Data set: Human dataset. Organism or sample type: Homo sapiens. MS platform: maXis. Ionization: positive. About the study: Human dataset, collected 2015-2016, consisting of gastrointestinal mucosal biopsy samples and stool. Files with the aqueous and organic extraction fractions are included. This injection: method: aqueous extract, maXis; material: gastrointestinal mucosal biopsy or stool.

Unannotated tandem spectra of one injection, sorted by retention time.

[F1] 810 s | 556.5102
peaks = [(264.260, 100), (538.507, 29), (252.259, 29), (300.279, 28), (265.265, 25), (282.269, 21), (275.029, 20), (256.256, 14), (301.281, 12), (539.509, 12)]

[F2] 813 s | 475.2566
peaks = [(475.255, 100), (341.287, 49), (134.974, 40), (342.291, 13), (381.280, 13), (209.007, 13), (473.241, 11), (109.094, 10), (339.272, 9), (190.998, 9)]

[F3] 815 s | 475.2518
peaks = [(475.250, 100), (341.285, 44), (134.973, 34), (342.285, 20), (307.094, 15), (158.957, 12), (209.006, 11), (251.033, 10), (473.232, 9), (381.275, 9)]

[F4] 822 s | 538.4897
peaks = [(264.252, 100), (265.256, 23), (282.265, 18), (252.253, 13), (283.264, 7), (266.260, 5)]

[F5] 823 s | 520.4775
peaks = [(264.252, 100), (265.255, 28), (282.262, 23), (363.152, 19), (256.248, 14), (364.152, 13), (283.260, 10), (252.254, 9), (307.089, 8), (250.239, 6)]

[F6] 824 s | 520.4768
peaks = [(264.251, 100), (265.255, 20), (282.261, 14), (252.252, 10), (363.150, 8), (251.028, 6), (283.263, 6), (520.484, 5)]

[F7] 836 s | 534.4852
peaks = [(264.250, 100), (252.251, 25), (282.257, 21), (465.188, 9), (497.255, 7), (112.885, 7), (287.258, 7), (369.112, 7), (95.079, 6), (284.797, 6)]

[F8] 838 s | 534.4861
peaks = [(264.249, 100), (282.256, 21), (520.478, 7), (531.344, 7), (95.082, 6), (113.124, 6), (184.879, 5), (282.320, 5), (532.355, 5), (175.139, 5)]

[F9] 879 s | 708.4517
peaks = [(495.222, 100), (551.279, 67), (607.335, 62), (663.395, 29), (496.225, 27), (552.283, 22), (608.340, 21), (439.164, 18), (664.404, 16), (665.409, 14)]

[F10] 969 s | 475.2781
peaks = [(475.278, 100), (341.303, 25), (186.014, 14), (342.302, 13), (209.018, 12), (134.981, 12), (179.975, 11), (294.148, 11), (196.022, 11), (339.296, 10)]

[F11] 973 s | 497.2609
peaks = [(158.964, 100), (226.951, 81), (497.261, 34), (465.235, 31), (466.245, 14), (156.962, 11), (169.028, 8), (231.004, 8), (464.223, 7), (90.981, 7)]

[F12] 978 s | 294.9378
peaks = [(117.959, 100), (115.964, 48), (119.955, 38), (211.946, 35), (229.956, 34), (213.109, 24), (237.109, 21), (187.937, 20), (201.914, 20), (254.139, 19)]

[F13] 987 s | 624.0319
peaks = [(622.029, 100), (540.006, 16), (477.989, 5), (558.018, 4), (455.986, 4)]

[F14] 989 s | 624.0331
peaks = [(622.029, 100), (540.005, 13), (477.989, 6), (558.016, 5), (624.032, 4), (475.992, 4)]

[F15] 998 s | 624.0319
peaks = [(622.029, 100), (540.005, 12), (477.988, 5), (558.015, 5)]

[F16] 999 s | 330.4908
peaks = [(172.861, 100), (208.882, 51), (200.867, 48), (226.895, 40), (190.872, 39), (246.860, 37), (202.874, 34), (282.881, 32), (264.870, 29), (236.879, 28)]

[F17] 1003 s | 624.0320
peaks = [(622.029, 100), (540.005, 11), (477.988, 5)]

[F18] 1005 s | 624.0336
peaks = [(622.029, 100), (540.004, 11), (477.987, 5)]
